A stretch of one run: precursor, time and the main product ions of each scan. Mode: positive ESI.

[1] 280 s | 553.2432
|m/z|Rel. Int.|
|-----|-----|
|251.1376|5|
|294.9548|5|
|309.1415|6|
|367.2595|5|
|381.0992|5|
|423.2187|16|
|493.2993|13|
|495.1549|100|
|534.2557|5|
|535.2731|30|

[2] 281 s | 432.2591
|m/z|Rel. Int.|
|-----|-----|
|113.0552|7|
|302.1961|5|
|355.2952|6|
|381.2878|7|
|387.3262|21|
|395.3578|5|
|396.3034|26|
|397.2792|13|
|413.3997|8|
|415.2719|100|

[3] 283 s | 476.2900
|m/z|Rel. Int.|
|-----|-----|
|113.0684|11|
|123.1590|9|
|157.0758|9|
|346.2456|14|
|399.3207|10|
|425.2818|6|
|441.3124|18|
|457.4350|8|
|458.5088|25|
|459.3251|100|

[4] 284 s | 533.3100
|m/z|Rel. Int.|
|-----|-----|
|393.0718|22|
|403.1651|40|
|445.2803|15|
|473.1901|34|
|475.1096|23|
|497.2430|19|
|498.2988|22|
|515.3243|100|
|516.2496|42|
|524.8163|47|

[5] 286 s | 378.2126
|m/z|Rel. Int.|
|-----|-----|
|97.0151|47|
|99.0752|59|
|101.0556|37|
|115.0382|45|
|123.0662|48|
|141.1213|33|
|157.1480|46|
|248.1812|41|
|360.2319|100|
|361.1687|87|

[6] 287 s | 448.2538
|m/z|Rel. Int.|
|-----|-----|
|99.0745|18|
|113.0547|20|
|115.0729|18|
|169.0244|30|
|318.1982|34|
|355.7719|50|
|371.1591|17|
|413.2227|27|
|430.3972|54|
|431.2405|100|

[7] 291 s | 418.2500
|m/z|Rel. Int.|
|-----|-----|
|99.0854|12|
|113.1184|7|
|123.0081|6|
|157.1396|9|
|341.3028|16|
|358.1982|6|
|373.1497|5|
|383.2294|19|
|400.3279|28|
|401.2188|100|

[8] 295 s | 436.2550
|m/z|Rel. Int.|
|-----|-----|
|99.0941|24|
|113.0451|12|
|115.0752|12|
|157.0532|27|
|376.3304|14|
|400.2993|16|
|401.2500|21|
|417.3251|22|
|418.3114|100|
|419.2700|67|

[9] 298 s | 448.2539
|m/z|Rel. Int.|
|-----|-----|
|99.0567|19|
|115.0590|21|
|169.0616|32|
|318.2066|48|
|355.7351|63|
|412.7118|19|
|413.3708|28|
|429.4348|31|
|430.4030|53|
|431.2458|100|

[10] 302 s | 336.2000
|m/z|Rel. Int.|
|-----|-----|
|113.1498|12|
|115.1158|14|
|222.2181|12|
|248.2229|10|
|276.1991|14|
|278.2262|9|
|290.3275|13|
|300.3417|11|
|318.1954|100|
|319.2188|40|

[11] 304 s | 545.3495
|m/z|Rel. Int.|
|-----|-----|
|415.2429|21|
|468.4195|26|
|469.3782|24|
|478.3908|55|
|485.3044|24|
|486.4671|31|
|487.8343|92|
|488.4786|37|
|527.3685|100|
|528.3257|49|

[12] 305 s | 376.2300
|m/z|Rel. Int.|
|-----|-----|
|97.1065|15|
|99.0352|37|
|113.0639|9|
|157.0290|46|
|299.1928|10|
|319.1846|11|
|320.1186|30|
|341.1504|42|
|358.3569|30|
|359.1649|100|

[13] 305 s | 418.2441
|m/z|Rel. Int.|
|-----|-----|
|123.1097|8|
|209.2368|13|
|331.3229|12|
|359.2285|24|
|361.3515|14|
|373.4064|8|
|383.3910|14|
|401.2791|100|
|402.2302|37|
|410.9799|7|

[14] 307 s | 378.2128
|m/z|Rel. Int.|
|-----|-----|
|97.0875|59|
|99.0627|61|
|101.1113|33|
|115.1159|76|
|123.1071|35|
|141.1426|35|
|157.1436|44|
|248.1950|52|
|360.2691|100|
|361.1930|64|

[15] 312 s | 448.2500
|m/z|Rel. Int.|
|-----|-----|
|99.0275|5|
|113.0595|5|
|169.1470|6|
|318.1878|10|
|355.7686|100|
|393.0503|54|
|413.2777|7|
|429.3673|5|
|430.2991|15|
|431.2543|26|

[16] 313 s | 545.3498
|m/z|Rel. Int.|
|-----|-----|
|444.8683|57|
|457.1508|24|
|468.3941|33|
|478.2451|96|
|485.2686|37|
|487.6825|78|
|488.9663|43|
|510.3651|47|
|527.4639|100|
|528.3626|63|

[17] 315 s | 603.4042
|m/z|Rel. Int.|
|-----|-----|
|473.3002|1|
|515.2918|1|
|536.8511|15|
|537.5248|2|
|543.4130|2|
|545.3515|100|
|568.2934|2|
|584.7140|1|
|585.4982|6|
|586.3884|3|

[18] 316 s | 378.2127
|m/z|Rel. Int.|
|-----|-----|
|97.0489|21|
|99.0101|38|
|100.9793|22|
|115.1253|29|
|123.0378|17|
|157.0508|21|
|248.1565|24|
|360.2743|47|
|361.1797|34|
|378.2090|100|

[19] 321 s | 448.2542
|m/z|Rel. Int.|
|-----|-----|
|99.1346|14|
|109.0809|13|
|113.0640|15|
|169.0648|30|
|318.2924|36|
|355.8432|21|
|413.2804|21|
|429.4501|19|
|430.3566|64|
|431.2231|100|

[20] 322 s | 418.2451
|m/z|Rel. Int.|
|-----|-----|
|191.1390|7|
|209.1216|25|
|359.2320|15|
|361.2279|9|
|373.2533|10|
|383.3151|11|
|384.2688|13|
|401.3674|100|
|402.3869|32|
|410.7734|15|

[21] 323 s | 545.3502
|m/z|Rel. Int.|
|-----|-----|
|415.2358|5|
|444.7016|8|
|469.2671|6|
|478.4001|100|
|485.2255|5|
|487.4052|6|
|510.3445|4|
|527.3489|30|
|528.4328|17|
|536.5128|5|

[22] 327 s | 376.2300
|m/z|Rel. Int.|
|-----|-----|
|97.0647|9|
|99.0439|24|
|115.0752|8|
|123.0809|5|
|142.0993|6|
|157.0863|7|
|263.0477|13|
|264.0507|20|
|319.1096|21|
|320.1134|100|

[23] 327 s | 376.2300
|m/z|Rel. Int.|
|-----|-----|
|97.1357|6|
|99.0325|25|
|113.0622|6|
|157.1075|32|
|299.1675|5|
|319.1456|24|
|320.1645|100|
|341.1699|21|
|359.2015|58|
|376.2269|54|

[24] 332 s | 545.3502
|m/z|Rel. Int.|
|-----|-----|
|355.4005|16|
|444.6901|18|
|459.2752|23|
|478.4702|26|
|479.0725|19|
|485.3385|18|
|501.2775|15|
|510.3859|21|
|527.4073|100|
|528.3292|67|

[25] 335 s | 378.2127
|m/z|Rel. Int.|
|-----|-----|
|97.1154|51|
|99.0527|85|
|111.1345|42|
|113.0581|62|
|141.0968|50|
|157.1420|74|
|248.1912|43|
|318.1037|37|
|360.3185|100|
|361.2044|81|

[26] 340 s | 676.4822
|m/z|Rel. Int.|
|-----|-----|
|190.2183|1|
|546.4575|2|
|576.4975|10|
|615.9298|2|
|617.0446|4|
|618.4634|100|
|641.3233|3|
|658.5702|2|
|659.5175|3|

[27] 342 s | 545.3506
|m/z|Rel. Int.|
|-----|-----|
|415.1999|11|
|444.9888|100|
|446.3964|25|
|459.4122|21|
|501.2941|11|
|509.8342|12|
|510.4980|12|
|526.8723|16|
|527.5048|79|
|528.4349|29|

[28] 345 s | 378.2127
|m/z|Rel. Int.|
|-----|-----|
|97.0218|49|
|99.0768|67|
|111.0881|31|
|112.9708|33|
|115.1329|43|
|141.1463|28|
|155.1589|28|
|248.2126|30|
|360.1656|100|
|361.2537|62|

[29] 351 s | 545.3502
|m/z|Rel. Int.|
|-----|-----|
|385.2773|20|
|445.3416|24|
|457.3662|18|
|487.5052|18|
|499.4424|19|
|510.4323|25|
|526.5887|26|
|527.4427|100|
|528.3232|39|
|536.7214|49|

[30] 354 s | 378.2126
|m/z|Rel. Int.|
|-----|-----|
|97.0149|42|
|99.1282|42|
|113.0577|47|
|115.0887|33|
|123.1500|24|
|141.1544|31|
|157.0509|38|
|248.1664|28|
|360.2527|100|
|361.2894|52|

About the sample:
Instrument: LTQ Velos ETD
Run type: pooled QC
Method: LC-MS/MS lipidomics, positive mode
Dataset: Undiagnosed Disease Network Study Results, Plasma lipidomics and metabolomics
